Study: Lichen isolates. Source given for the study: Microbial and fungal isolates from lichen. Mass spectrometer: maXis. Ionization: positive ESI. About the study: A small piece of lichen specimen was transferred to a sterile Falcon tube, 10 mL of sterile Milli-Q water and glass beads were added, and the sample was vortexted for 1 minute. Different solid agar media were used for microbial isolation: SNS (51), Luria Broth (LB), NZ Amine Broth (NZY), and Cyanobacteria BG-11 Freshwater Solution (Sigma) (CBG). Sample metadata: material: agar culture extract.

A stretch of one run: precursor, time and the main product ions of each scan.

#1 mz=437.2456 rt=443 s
#1 (156.021 0.70)
#2 (156.105 0.70)
#3 (193.945 0.68)
#4 (205.230 0.68)
#5 (220.931 0.81)
#6 (265.017 0.93)
#7 (278.746 0.77)
#8 (279.934 0.68)
#9 (304.038 0.81)
#10 (328.185 0.75)
#11 (328.892 0.77)
#12 (352.118 0.68)
#13 (358.861 0.86)
#14 (361.308 0.96)
#15 (366.038 1.00)
#16 (366.205 0.90)
#17 (377.102 0.84)
#18 (379.765 0.77)
#19 (381.972 0.86)
#20 (391.049 0.77)
#21 (397.241 0.70)
#22 (399.748 0.90)
#23 (402.838 0.79)
#24 (404.426 0.90)
#25 (407.112 0.86)
#26 (414.263 0.74)
#27 (419.664 0.81)
#28 (435.255 0.82)

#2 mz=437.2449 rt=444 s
#1 (130.062 0.81)
#2 (172.962 0.62)
#3 (177.833 0.62)
#4 (227.058 0.89)
#5 (235.115 0.62)
#6 (239.096 0.68)
#7 (251.132 0.70)
#8 (259.117 0.60)
#9 (282.145 0.43)
#10 (317.854 0.62)
#11 (323.353 0.90)
#12 (336.052 0.56)
#13 (338.018 0.57)
#14 (340.132 0.57)
#15 (384.454 0.75)
#16 (389.658 0.90)
#17 (391.164 0.68)
#18 (394.165 0.71)
#19 (397.396 0.57)
#20 (402.136 0.57)
#21 (408.499 0.79)
#22 (413.814 0.60)
#23 (415.025 1.00)
#24 (419.195 0.57)
#25 (421.186 0.81)
#26 (421.689 0.60)

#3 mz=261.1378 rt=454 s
#1 (45.041 0.52)
#2 (95.084 0.67)
#3 (145.939 0.58)
#4 (150.004 0.45)
#5 (161.113 0.45)
#6 (170.118 0.67)
#7 (182.083 0.48)
#8 (194.969 0.48)
#9 (198.089 0.62)
#10 (200.035 0.48)
#11 (215.057 0.61)
#12 (215.137 0.77)
#13 (216.068 0.48)
#14 (217.070 0.58)
#15 (240.909 0.49)
#16 (241.171 0.61)
#17 (255.128 0.67)
#18 (259.124 0.56)
#19 (259.161 1.00)
#20 (259.223 0.57)

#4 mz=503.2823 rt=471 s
#1 (132.101 0.42)
#2 (133.107 0.27)
#3 (142.053 0.34)
#4 (144.077 0.33)
#5 (165.058 0.27)
#6 (225.122 0.34)
#7 (243.128 0.31)
#8 (244.117 0.45)
#9 (245.153 0.31)
#10 (254.239 0.34)
#11 (261.143 1.00)
#12 (261.220 0.39)
#13 (357.219 0.32)
#14 (366.079 0.33)
#15 (371.039 0.36)
#16 (374.226 0.55)
#17 (375.231 0.55)
#18 (405.721 0.39)
#19 (406.690 0.37)
#20 (411.686 0.31)
#21 (428.220 0.36)
#22 (468.094 0.30)
#23 (485.269 0.34)
#24 (485.324 0.37)
#25 (487.272 0.30)
#26 (494.000 0.31)
#27 (497.137 0.32)
#28 (501.198 0.34)

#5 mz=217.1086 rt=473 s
#1 (108.080 0.68)
#2 (115.133 0.73)
#3 (126.090 0.77)
#4 (133.964 0.66)
#5 (158.001 0.79)
#6 (166.947 0.68)
#7 (174.101 0.77)
#8 (174.988 0.56)
#9 (175.943 0.68)
#10 (182.944 0.69)
#11 (196.908 0.65)
#12 (201.114 1.00)

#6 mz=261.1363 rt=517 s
#1 (115.978 0.87)
#2 (117.057 0.67)
#3 (139.179 0.60)
#4 (146.086 0.70)
#5 (166.092 0.67)
#6 (170.118 0.62)
#7 (173.953 0.60)
#8 (175.041 1.00)
#9 (180.949 0.70)
#10 (181.073 0.87)
#11 (185.069 0.73)
#12 (193.117 0.67)
#13 (215.028 0.77)
#14 (217.997 0.75)
#15 (222.888 0.60)
#16 (241.023 0.70)
#17 (241.917 0.75)
#18 (259.124 0.47)
#19 (259.153 0.83)

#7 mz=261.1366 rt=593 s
#1 (63.924 0.15)
#2 (71.025 0.14)
#3 (90.095 0.17)
#4 (101.883 0.18)
#5 (121.109 0.18)
#6 (143.042 0.16)
#7 (157.124 0.16)
#8 (163.061 0.15)
#9 (167.071 0.15)
#10 (170.882 0.14)
#11 (177.968 0.21)
#12 (180.844 0.17)
#13 (190.065 0.11)
#14 (200.984 0.14)
#15 (203.850 0.24)
#16 (208.867 0.15)
#17 (217.076 0.23)
#18 (218.080 0.22)
#19 (221.973 0.19)
#20 (233.147 0.17)
#21 (239.126 0.17)
#22 (239.228 0.15)
#23 (244.070 0.21)
#24 (244.975 0.14)
#25 (245.069 1.00)
#26 (246.071 0.17)
#27 (252.192 0.17)
#28 (259.251 0.17)

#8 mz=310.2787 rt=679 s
#1 (94.925 0.89)
#2 (109.098 0.77)
#3 (119.094 0.63)
#4 (123.029 0.63)
#5 (140.060 1.00)
#6 (187.996 0.72)
#7 (209.109 0.72)
#8 (214.118 0.61)
#9 (239.853 0.70)
#10 (241.889 0.63)
#11 (251.163 0.70)
#12 (257.112 0.65)
#13 (273.932 0.98)
#14 (281.908 0.67)
#15 (283.176 0.77)
#16 (291.132 0.84)
#17 (291.200 0.74)
#18 (308.181 0.70)
#19 (308.261 1.00)

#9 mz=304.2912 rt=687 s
#1 (86.879 0.17)
#2 (103.060 0.15)
#3 (118.082 0.14)
#4 (147.965 0.13)
#5 (153.979 0.11)
#6 (158.201 0.14)
#7 (198.127 0.16)
#8 (200.863 0.12)
#9 (208.928 0.11)
#10 (212.954 0.15)
#11 (217.225 0.11)
#12 (224.238 0.12)
#13 (227.061 0.13)
#14 (237.897 0.12)
#15 (244.938 0.16)
#16 (247.176 0.12)
#17 (247.821 0.12)
#18 (249.818 0.12)
#19 (250.067 0.11)
#20 (256.261 1.00)
#21 (257.261 0.27)
#22 (263.902 0.26)
#23 (273.113 0.11)
#24 (286.270 0.20)
#25 (287.287 0.12)
#26 (292.802 0.12)
#27 (299.684 0.14)
#28 (302.272 0.13)

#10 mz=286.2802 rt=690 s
#1 (110.071 0.05)
#2 (113.063 0.05)
#3 (133.090 0.06)
#4 (159.116 0.04)
#5 (164.894 0.05)
#6 (167.089 0.04)
#7 (172.170 0.04)
#8 (185.106 0.04)
#9 (214.855 0.04)
#10 (215.109 0.04)
#11 (216.047 0.04)
#12 (217.066 0.05)
#13 (222.902 0.05)
#14 (224.236 0.05)
#15 (230.910 0.05)
#16 (238.271 0.04)
#17 (241.988 0.05)
#18 (245.880 0.04)
#19 (249.862 0.04)
#20 (267.970 0.05)
#21 (268.262 1.00)
#22 (269.265 0.17)
#23 (282.899 0.04)
#24 (284.102 0.04)

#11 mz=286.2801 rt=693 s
#1 (268.264 1.00)
#2 (269.268 0.16)

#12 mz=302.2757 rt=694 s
#1 (87.908 0.17)
#2 (102.052 0.20)
#3 (116.066 0.16)
#4 (120.985 0.24)
#5 (147.930 0.17)
#6 (184.887 0.17)
#7 (190.870 0.19)
#8 (202.041 0.14)
#9 (213.062 0.20)
#10 (237.903 0.18)
#11 (240.912 0.21)
#12 (244.272 0.18)
#13 (245.899 0.17)
#14 (251.855 0.20)
#15 (256.265 0.15)
#16 (261.913 0.16)
#17 (263.907 0.15)
#18 (265.260 0.19)
#19 (275.087 0.18)
#20 (280.870 0.11)
#21 (281.916 0.17)
#22 (283.174 0.17)
#23 (284.082 0.20)
#24 (284.304 0.14)
#25 (299.151 0.18)
#26 (302.272 1.00)

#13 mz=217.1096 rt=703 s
#1 (129.100 0.58)
#2 (145.060 0.65)
#3 (167.807 0.60)
#4 (175.117 1.00)
#5 (175.988 0.90)
#6 (181.986 0.95)
#7 (213.050 0.76)

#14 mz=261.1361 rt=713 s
#1 (132.135 0.46)
#2 (136.118 0.72)
#3 (172.954 0.65)
#4 (207.885 0.64)
#5 (237.885 1.00)
#6 (255.879 0.60)

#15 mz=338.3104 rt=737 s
#1 (138.871 0.76)
#2 (156.120 0.76)
#3 (174.996 0.60)
#4 (191.883 0.54)
#5 (208.859 0.68)
#6 (217.160 0.75)
#7 (224.978 0.76)
#8 (242.183 1.00)
#9 (270.985 0.69)
#10 (277.919 0.62)
#11 (279.904 0.75)
#12 (296.893 0.53)
#13 (310.355 0.72)
#14 (323.006 0.85)
#15 (330.691 0.53)
#16 (332.282 0.66)
#17 (336.197 0.53)
#18 (336.343 0.51)
#19 (336.665 0.56)

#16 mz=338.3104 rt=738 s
#1 (149.067 0.98)
#2 (161.065 0.82)
#3 (219.894 0.63)
#4 (271.845 0.71)
#5 (277.137 1.00)
#6 (277.174 0.44)
#7 (288.334 0.63)
#8 (294.723 0.66)
#9 (297.061 0.73)
#10 (306.894 0.60)
#11 (318.206 0.69)
#12 (321.127 0.73)
#13 (321.359 0.84)
#14 (334.995 0.60)
#15 (336.214 0.58)
#16 (336.270 0.60)

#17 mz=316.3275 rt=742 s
#1 (106.080 0.11)
#2 (135.031 0.14)
#3 (156.802 0.12)
#4 (163.024 0.14)
#5 (180.952 0.16)
#6 (184.884 0.10)
#7 (215.872 0.11)
#8 (218.009 0.11)
#9 (245.281 0.13)
#10 (248.273 0.13)
#11 (271.196 0.14)
#12 (272.154 0.12)
#13 (272.288 0.12)
#14 (273.228 0.12)
#15 (273.897 0.16)
#16 (287.241 0.12)
#17 (291.912 0.07)
#18 (293.904 0.11)
#19 (296.294 0.87)
#20 (297.172 0.11)
#21 (297.297 0.16)
#22 (297.831 0.13)
#23 (298.309 0.09)
#24 (299.170 0.08)
#25 (299.299 0.10)
#26 (313.943 0.11)
#27 (314.197 0.11)
#28 (314.306 1.00)

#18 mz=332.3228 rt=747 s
#1 (108.859 0.21)
#2 (109.083 0.26)
#3 (122.082 0.21)
#4 (165.091 0.23)
#5 (186.191 0.30)
#6 (231.200 0.20)
#7 (231.960 0.28)
#8 (232.925 0.22)
#9 (235.728 0.28)
#10 (245.016 0.23)
#11 (247.721 0.28)
#12 (251.861 0.29)
#13 (256.306 0.27)
#14 (264.210 0.25)
#15 (266.919 0.23)
#16 (284.297 1.00)
#17 (285.301 0.60)
#18 (286.297 0.26)
#19 (289.877 0.20)
#20 (290.861 0.22)
#21 (308.860 0.22)
#22 (315.310 0.27)
#23 (330.225 0.21)
#24 (330.294 0.21)

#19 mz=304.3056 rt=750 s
#1 (124.917 0.61)
#2 (142.174 0.42)
#3 (143.862 0.46)
#4 (145.877 0.36)
#5 (161.133 0.46)
#6 (190.878 0.64)
#7 (195.075 0.37)
#8 (212.235 1.00)
#9 (223.881 0.46)
#10 (239.881 0.51)
#11 (240.844 0.41)
#12 (245.889 0.43)
#13 (246.071 0.38)
#14 (247.133 0.37)
#15 (263.903 0.49)
#16 (265.159 0.63)
#17 (280.862 0.61)
#18 (281.905 0.43)
#19 (289.800 0.45)
#20 (300.153 0.40)

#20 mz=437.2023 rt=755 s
#1 (131.975 0.72)
#2 (133.022 0.78)
#3 (161.020 1.00)
#4 (162.912 0.63)
#5 (185.074 0.85)
#6 (189.057 0.55)
#7 (269.837 0.58)
#8 (278.923 0.55)
#9 (282.802 0.58)
#10 (310.959 0.54)
#11 (341.198 0.77)
#12 (344.870 0.74)
#13 (347.135 0.71)
#14 (356.325 0.66)
#15 (367.239 0.66)
#16 (367.918 0.92)
#17 (377.798 0.60)
#18 (386.968 0.57)
#19 (393.838 0.55)
#20 (396.124 0.63)
#21 (398.695 0.57)
#22 (399.045 0.63)
#23 (406.735 0.68)
#24 (408.845 0.58)
#25 (410.860 0.71)
#26 (415.180 0.69)
#27 (435.232 0.83)
#28 (435.463 0.68)

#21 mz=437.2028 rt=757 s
#1 (140.962 0.62)
#2 (174.026 0.45)
#3 (189.048 0.38)
#4 (219.219 0.51)
#5 (223.197 0.49)
#6 (240.110 0.56)
#7 (241.169 0.51)
#8 (275.156 0.42)
#9 (278.730 0.78)
#10 (297.003 0.45)
#11 (303.123 0.39)
#12 (315.790 0.56)
#13 (320.862 0.45)
#14 (331.112 0.45)
#15 (378.836 0.41)
#16 (378.999 0.56)
#17 (391.180 0.40)
#18 (391.917 0.39)
#19 (397.178 0.39)
#20 (412.269 0.39)
#21 (419.734 0.47)
#22 (419.840 0.44)
#23 (420.350 0.44)
#24 (421.360 1.00)
#25 (429.982 0.46)
#26 (434.214 0.46)
#27 (434.276 0.44)
#28 (435.330 0.63)

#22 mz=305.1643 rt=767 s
#1 (50.053 0.67)
#2 (56.017 0.69)
#3 (81.103 0.51)
#4 (105.953 0.58)
#5 (109.096 0.56)
#6 (115.963 0.58)
#7 (130.879 0.63)
#8 (132.116 0.65)
#9 (193.147 0.51)
#10 (215.130 0.47)
#11 (225.863 0.55)
#12 (226.884 0.54)
#13 (238.106 0.46)
#14 (245.892 0.64)
#15 (258.167 0.46)
#16 (263.903 0.46)
#17 (265.140 0.47)
#18 (275.159 0.46)
#19 (279.897 0.58)
#20 (280.860 0.55)
#21 (287.925 0.51)
#22 (303.142 1.00)
#23 (303.299 0.58)

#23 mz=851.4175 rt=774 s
#1 (203.078 0.09)
#2 (354.981 0.08)
#3 (357.954 0.08)
#4 (379.917 0.08)
#5 (387.728 0.07)
#6 (405.243 0.06)
#7 (437.068 0.06)
#8 (437.192 1.00)
#9 (438.201 0.47)
#10 (438.996 0.08)
#11 (439.200 0.11)
#12 (439.236 0.10)
#13 (440.330 0.05)
#14 (495.001 0.07)
#15 (694.491 0.07)
#16 (710.177 0.09)
#17 (713.927 0.07)
#18 (717.750 0.09)
#19 (745.707 0.07)
#20 (749.004 0.06)
#21 (749.609 0.07)
#22 (780.368 0.06)
#23 (837.430 0.08)

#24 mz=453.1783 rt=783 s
#1 (121.103 0.15)
#2 (145.860 0.11)
#3 (156.080 0.14)
#4 (184.887 0.12)
#5 (230.007 0.13)
#6 (233.144 0.14)
#7 (237.185 0.12)
#8 (239.129 0.15)
#9 (239.161 1.00)
#10 (270.095 0.12)
#11 (309.290 0.11)
#12 (387.821 0.12)
#13 (425.815 0.13)
#14 (435.371 0.14)
#15 (446.370 0.13)

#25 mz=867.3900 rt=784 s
#1 (437.186 0.08)
#2 (453.166 1.00)
#3 (454.167 0.23)
#4 (455.169 0.16)
#5 (456.163 0.04)

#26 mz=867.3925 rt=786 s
#1 (453.166 1.00)
#2 (454.168 0.21)
#3 (455.165 0.13)

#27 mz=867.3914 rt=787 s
#1 (437.194 0.07)
#2 (453.167 1.00)
#3 (454.170 0.22)
#4 (455.169 0.15)

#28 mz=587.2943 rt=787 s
#1 (125.122 0.07)
#2 (154.028 0.05)
#3 (165.918 0.07)
#4 (173.075 0.45)
#5 (174.049 0.06)
#6 (175.085 0.05)
#7 (176.024 0.08)
#8 (206.967 0.07)
#9 (291.890 0.07)
#10 (294.278 0.07)
#11 (303.120 0.05)
#12 (338.002 0.07)
#13 (405.799 0.07)
#14 (437.029 0.08)
#15 (437.193 1.00)
#16 (438.032 0.06)
#17 (438.200 0.34)
#18 (439.186 0.05)
#19 (472.998 0.06)

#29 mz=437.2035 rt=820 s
#1 (95.060 0.55)
#2 (115.088 0.91)
#3 (183.137 0.62)
#4 (190.798 0.60)
#5 (236.171 0.53)
#6 (243.038 0.69)
#7 (303.927 0.49)
#8 (311.014 0.47)
#9 (318.209 0.48)
#10 (333.266 0.48)
#11 (338.116 0.45)
#12 (339.039 0.69)
#13 (339.083 0.49)
#14 (357.358 0.74)
#15 (374.174 0.57)
#16 (380.310 1.00)
#17 (381.314 0.43)
#18 (383.326 0.45)
#19 (387.319 0.57)
#20 (400.249 0.65)
#21 (403.065 0.53)
#22 (412.874 0.58)
#23 (417.823 0.45)
#24 (421.361 0.48)
#25 (422.338 0.52)
#26 (428.883 0.56)
#27 (434.744 0.62)
#28 (435.375 0.57)

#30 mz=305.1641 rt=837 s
#1 (86.955 0.21)
#2 (108.117 0.17)
#3 (137.844 0.25)
#4 (173.101 0.18)
#5 (205.068 0.22)
#6 (215.110 0.21)
#7 (233.133 0.20)
#8 (233.899 0.19)
#9 (241.147 0.13)
#10 (242.178 0.22)
#11 (263.902 0.20)
#12 (276.913 0.23)
#13 (287.012 0.18)
#14 (289.154 0.21)
#15 (292.082 0.20)
#16 (303.140 1.00)
